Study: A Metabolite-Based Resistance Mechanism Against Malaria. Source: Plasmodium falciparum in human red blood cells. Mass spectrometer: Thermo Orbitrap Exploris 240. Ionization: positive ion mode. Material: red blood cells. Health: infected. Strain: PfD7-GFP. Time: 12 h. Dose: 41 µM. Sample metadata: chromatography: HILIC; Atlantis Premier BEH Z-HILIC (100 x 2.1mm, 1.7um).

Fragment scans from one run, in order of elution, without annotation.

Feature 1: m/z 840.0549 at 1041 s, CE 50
ProductMz	110.071	120.081	129.102	560.942
INTENSITY	100	32	46	10

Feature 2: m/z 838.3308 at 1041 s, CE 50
ProductMz	110.071	120.080	129.102	734.717
INTENSITY	100	55	60	36

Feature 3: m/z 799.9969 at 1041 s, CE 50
ProductMz	509.287	767.450	798.463	800.005
INTENSITY	70	92	79	100

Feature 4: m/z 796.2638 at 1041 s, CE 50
ProductMz	617.340	791.586
INTENSITY	78	100

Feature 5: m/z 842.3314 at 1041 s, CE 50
ProductMz	654.358	767.452	768.435	827.442
INTENSITY	87	92	91	100

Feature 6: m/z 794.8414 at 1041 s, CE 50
ProductMz	110.070	174.801	201.853	670.077	719.212
INTENSITY	87	100	86	99	90

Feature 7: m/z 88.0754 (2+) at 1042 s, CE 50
ProductMz	43.018	66.597	70.065	71.050	88.076	95.353	100.203
INTENSITY	23	9	46	10	100	9	9

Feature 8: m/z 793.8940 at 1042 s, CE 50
ProductMz	110.072	133.457	176.235	394.860
INTENSITY	100	46	53	67

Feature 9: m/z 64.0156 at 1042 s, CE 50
ProductMz	52.597	59.461
INTENSITY	98	100

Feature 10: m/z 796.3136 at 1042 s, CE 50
ProductMz	425.212	654.357	767.439
INTENSITY	70	100	86

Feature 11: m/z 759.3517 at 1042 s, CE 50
ProductMz	767.439	852.191	1210.401	1349.136
INTENSITY	94	93	100	93

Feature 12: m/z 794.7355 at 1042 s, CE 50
ProductMz	84.081	110.071	111.102	120.081	220.972	260.120	601.092	789.365
INTENSITY	71	100	37	42	43	40	43	50

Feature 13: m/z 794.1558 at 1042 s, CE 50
ProductMz	108.521	139.088	171.691	201.465	206.338	228.428	253.621	401.161
INTENSITY	66	56	61	75	67	100	68	70

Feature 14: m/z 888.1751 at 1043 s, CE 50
ProductMz	108.009	110.072	120.081	129.103	217.165	249.037	432.251
INTENSITY	28	100	52	61	29	27	30

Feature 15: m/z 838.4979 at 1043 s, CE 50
ProductMz	110.071	120.082	129.103	369.340
INTENSITY	100	24	34	18

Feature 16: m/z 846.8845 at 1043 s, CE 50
ProductMz	546.681
INTENSITY	100

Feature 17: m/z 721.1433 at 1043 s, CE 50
ProductMz	557.391
INTENSITY	100

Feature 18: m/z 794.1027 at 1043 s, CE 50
ProductMz	84.081	110.072	139.100	287.948	340.191	462.398	597.110
INTENSITY	100	88	79	75	94	75	87

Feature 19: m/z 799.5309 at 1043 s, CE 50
ProductMz	501.628	767.445
INTENSITY	70	100

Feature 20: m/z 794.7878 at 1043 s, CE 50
ProductMz	84.081	110.072	165.898	191.909	386.250	442.456
INTENSITY	87	100	61	57	65	62

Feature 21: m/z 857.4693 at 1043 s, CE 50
ProductMz	857.341	913.904	1094.886	2535.410	5760.870
INTENSITY	100	87	68	83	86

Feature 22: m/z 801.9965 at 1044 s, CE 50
ProductMz	499.284
INTENSITY	100

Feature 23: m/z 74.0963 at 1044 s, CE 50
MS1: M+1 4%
ProductMz	46.065	74.096
INTENSITY	10	100

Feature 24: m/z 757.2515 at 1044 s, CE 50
ProductMz	467.190	554.306	654.363	742.750
INTENSITY	43	31	100	30

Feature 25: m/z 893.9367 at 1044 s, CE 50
ProductMz	654.363	662.349	726.912	767.454
INTENSITY	100	77	73	100

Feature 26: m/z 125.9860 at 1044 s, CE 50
ProductMz	53.261	84.960	86.390	89.141	108.045	114.421	116.690
INTENSITY	97	95	79	73	100	76	75

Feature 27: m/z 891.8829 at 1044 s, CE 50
ProductMz	433.430	767.453	850.471
INTENSITY	60	100	75

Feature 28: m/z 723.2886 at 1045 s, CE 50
ProductMz	723.290	1766.258	1954.686
INTENSITY	100	53	60

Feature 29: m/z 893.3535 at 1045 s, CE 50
ProductMz	503.170	607.768	654.361	767.066	767.439
INTENSITY	50	49	100	58	83

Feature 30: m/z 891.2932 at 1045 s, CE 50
ProductMz	467.188	476.258	538.227	553.308	654.355	655.358	656.367	662.357	749.436	750.423	767.441	768.446	866.507	867.513
INTENSITY	28	28	28	63	94	44	28	26	35	28	100	45	27	32

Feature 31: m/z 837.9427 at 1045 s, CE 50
ProductMz	110.071	120.081	228.418
INTENSITY	100	58	56

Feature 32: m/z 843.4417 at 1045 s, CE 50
ProductMz	510.989	553.305	757.438
INTENSITY	93	96	100

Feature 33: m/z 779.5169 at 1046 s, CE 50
ProductMz	1190.146	5995.536
INTENSITY	66	100

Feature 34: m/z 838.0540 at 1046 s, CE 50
ProductMz	742.139
INTENSITY	100

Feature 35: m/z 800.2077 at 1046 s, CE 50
ProductMz	400.705	413.445	762.914
INTENSITY	100	75	88

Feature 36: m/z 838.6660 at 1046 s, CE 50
ProductMz	110.071	120.081	121.960	127.876	136.075	168.189	241.284	284.249	306.217
INTENSITY	100	57	40	33	45	34	33	32	35

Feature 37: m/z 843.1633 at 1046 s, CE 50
ProductMz	767.448	820.491	840.053
INTENSITY	100	93	91

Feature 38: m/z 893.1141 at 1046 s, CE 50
ProductMz	654.356
INTENSITY	100

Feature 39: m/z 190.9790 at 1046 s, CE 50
ProductMz	45.816	48.188	56.796	105.963	115.033	170.645	183.624
INTENSITY	31	37	37	100	34	32	40

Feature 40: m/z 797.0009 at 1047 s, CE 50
ProductMz	524.249	538.224	573.305	637.332	654.363	655.359	699.881	702.373	724.368	749.441	767.447	768.438	772.937	793.223
INTENSITY	48	37	31	32	100	30	43	35	35	38	89	34	35	49

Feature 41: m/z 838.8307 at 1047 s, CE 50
ProductMz	110.071	120.081	238.109	381.777	427.162	561.791	834.153
INTENSITY	100	48	46	42	50	40	44

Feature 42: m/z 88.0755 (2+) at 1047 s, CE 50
ProductMz	43.018	52.912	53.125	55.866	59.609	61.038	70.065	88.076	169.572
INTENSITY	29	7	7	6	6	7	56	100	7

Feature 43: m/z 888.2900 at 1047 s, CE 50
ProductMz	94.080	110.071	161.672	164.096	196.572	228.422
INTENSITY	87	85	53	68	50	100

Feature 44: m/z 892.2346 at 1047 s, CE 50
ProductMz	690.843	704.392
INTENSITY	97	100

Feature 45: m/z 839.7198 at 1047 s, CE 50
ProductMz	110.071	120.081	129.102
INTENSITY	100	56	35

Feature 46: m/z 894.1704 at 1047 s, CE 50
ProductMz	1055.598	1494.652	3912.945
INTENSITY	100	74	84

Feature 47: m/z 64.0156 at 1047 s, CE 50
ProductMz	40.147	42.349	42.835	47.006	49.260	50.446	51.361	52.076	53.293	56.124	56.537	56.877	57.459	61.913
INTENSITY	78	88	74	79	100	79	75	74	76	74	72	70	70	73

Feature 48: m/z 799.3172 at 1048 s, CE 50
ProductMz	637.998	795.754
INTENSITY	81	100

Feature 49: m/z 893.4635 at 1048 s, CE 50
ProductMz	472.676
INTENSITY	100

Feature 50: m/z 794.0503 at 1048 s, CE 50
ProductMz	226.093	365.187	412.730	562.627	784.090
INTENSITY	75	100	88	97	86

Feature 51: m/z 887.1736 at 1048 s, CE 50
ProductMz	110.071	310.983	562.432	728.206	740.718
INTENSITY	100	57	52	46	60

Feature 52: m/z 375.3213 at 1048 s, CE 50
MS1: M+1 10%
ProductMz	73.673	90.973	125.444	161.964	182.312	188.304
INTENSITY	96	92	79	96	100	88

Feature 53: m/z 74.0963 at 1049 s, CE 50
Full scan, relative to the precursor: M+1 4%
ProductMz	46.065	74.096
INTENSITY	11	100

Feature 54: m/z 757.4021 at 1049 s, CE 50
ProductMz	757.274	757.456	846.875	887.460	1203.594
INTENSITY	100	74	63	76	78

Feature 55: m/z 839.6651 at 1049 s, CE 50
ProductMz	110.072	311.691	628.629	732.257
INTENSITY	100	90	76	83

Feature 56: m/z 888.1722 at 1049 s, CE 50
ProductMz	110.072	129.102	131.892	200.064
INTENSITY	100	53	46	43

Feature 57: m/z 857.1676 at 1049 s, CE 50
ProductMz	857.378	933.953	2454.332
INTENSITY	79	91	100

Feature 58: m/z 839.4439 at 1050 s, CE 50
ProductMz	91.180	110.071	153.273	208.468	213.464	228.429
INTENSITY	65	100	63	55	54	98

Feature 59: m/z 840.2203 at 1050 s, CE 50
ProductMz	110.071	120.081	123.662	129.102	231.438	349.593
INTENSITY	100	25	18	45	19	18

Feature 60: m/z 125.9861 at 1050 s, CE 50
ProductMz	56.965	84.959	108.045
INTENSITY	70	86	100

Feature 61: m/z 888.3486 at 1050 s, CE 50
ProductMz	110.071	185.691	191.692
INTENSITY	100	68	60

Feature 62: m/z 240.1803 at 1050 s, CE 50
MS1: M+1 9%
ProductMz	67.325	71.302	228.434
INTENSITY	64	58	100

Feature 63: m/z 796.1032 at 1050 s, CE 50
ProductMz	86.096	110.071	129.103	180.181	315.166	736.211
INTENSITY	47	100	59	37	40	46

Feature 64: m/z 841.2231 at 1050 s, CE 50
ProductMz	400.166	467.189	553.311	654.357	655.361	759.667	767.442	791.935	835.429
INTENSITY	30	31	32	89	35	36	100	36	38

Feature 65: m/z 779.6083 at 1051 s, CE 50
ProductMz	84.044	84.081	86.097	123.985	233.859	259.728	339.966	346.042
INTENSITY	77	100	53	46	53	45	48	52

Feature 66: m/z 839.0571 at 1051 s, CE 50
ProductMz	110.071	176.902	176.924	278.051	341.841	474.708	678.483	742.956
INTENSITY	100	38	42	44	40	46	46	45

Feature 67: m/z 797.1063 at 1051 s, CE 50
ProductMz	654.357
INTENSITY	100

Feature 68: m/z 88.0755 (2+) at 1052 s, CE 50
ProductMz	43.018	59.313	61.835	70.065	71.049	75.189	77.211	88.076
INTENSITY	23	7	6	53	9	7	7	100

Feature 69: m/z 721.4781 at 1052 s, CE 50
ProductMz	84.081	86.097	110.071	120.080	346.685	371.866	554.185
INTENSITY	93	49	100	33	26	32	31

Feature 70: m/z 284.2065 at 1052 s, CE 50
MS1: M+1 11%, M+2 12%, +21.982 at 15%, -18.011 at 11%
ProductMz	57.119	60.054	94.551	169.772	228.432	233.041
INTENSITY	100	80	87	90	85	94

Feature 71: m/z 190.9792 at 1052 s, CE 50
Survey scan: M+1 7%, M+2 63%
ProductMz	60.012	72.441	105.963	146.708
INTENSITY	28	26	100	24

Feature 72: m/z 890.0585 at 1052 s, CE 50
ProductMz	403.764	478.149	480.256	713.099
INTENSITY	98	96	100	96

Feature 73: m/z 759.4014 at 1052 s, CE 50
ProductMz	84.081	86.097	110.071	120.081	308.914
INTENSITY	64	64	100	45	33

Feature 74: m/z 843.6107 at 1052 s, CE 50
ProductMz	1150.272	1197.230	4845.893
INTENSITY	86	83	100

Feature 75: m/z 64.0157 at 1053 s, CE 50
ProductMz	41.005	41.565	42.496	44.130	44.381	44.549	46.688	46.728	47.647	47.786	49.000	51.335	51.776	56.692
INTENSITY	98	85	98	100	83	80	88	99	91	85	84	85	83	93

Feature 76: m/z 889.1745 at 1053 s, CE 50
ProductMz	110.488	177.463	505.375	645.512
INTENSITY	91	96	98	100

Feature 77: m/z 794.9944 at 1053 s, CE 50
ProductMz	110.258	227.019	228.427	681.605
INTENSITY	65	77	100	62

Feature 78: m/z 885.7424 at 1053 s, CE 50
ProductMz	96.029	110.072	188.833	274.760
INTENSITY	57	100	48	49

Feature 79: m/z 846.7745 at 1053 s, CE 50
ProductMz	110.071	406.905	614.984	667.211
INTENSITY	100	45	43	41

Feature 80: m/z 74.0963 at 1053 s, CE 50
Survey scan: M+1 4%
ProductMz	46.065	74.096
INTENSITY	10	100

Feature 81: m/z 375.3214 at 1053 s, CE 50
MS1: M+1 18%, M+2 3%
ProductMz	73.459	77.991
INTENSITY	100	82

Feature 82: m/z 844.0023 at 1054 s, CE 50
ProductMz	93.045	110.071	120.081	129.102
INTENSITY	10	100	17	29

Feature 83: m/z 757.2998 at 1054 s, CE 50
ProductMz	658.379
INTENSITY	100

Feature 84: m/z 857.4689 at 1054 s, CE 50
ProductMz	536.159
INTENSITY	100

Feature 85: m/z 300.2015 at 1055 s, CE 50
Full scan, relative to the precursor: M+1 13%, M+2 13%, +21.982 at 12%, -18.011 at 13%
ProductMz	57.226	57.407	74.259	89.060	185.565	232.348	271.725
INTENSITY	79	63	66	100	71	69	81

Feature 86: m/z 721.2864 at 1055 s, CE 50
ProductMz	110.071	312.921	512.085	543.336	703.683
INTENSITY	100	65	84	64	64

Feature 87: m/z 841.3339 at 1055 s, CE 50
ProductMz	468.362	502.146	605.979
INTENSITY	75	73	100

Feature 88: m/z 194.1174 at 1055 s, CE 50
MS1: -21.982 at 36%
ProductMz	58.065	107.049	135.044	194.118
INTENSITY	28	20	100	71

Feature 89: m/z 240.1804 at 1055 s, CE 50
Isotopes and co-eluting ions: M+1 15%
ProductMz	51.854	52.537	67.124	86.232	158.330	184.144	193.852
INTENSITY	99	85	86	87	83	100	85

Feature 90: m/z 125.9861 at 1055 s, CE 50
ProductMz	50.842	70.420
INTENSITY	100	100

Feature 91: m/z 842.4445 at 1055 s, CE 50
ProductMz	90.122	110.071	115.974	120.081	473.082	534.822	556.305
INTENSITY	42	100	43	51	43	45	48
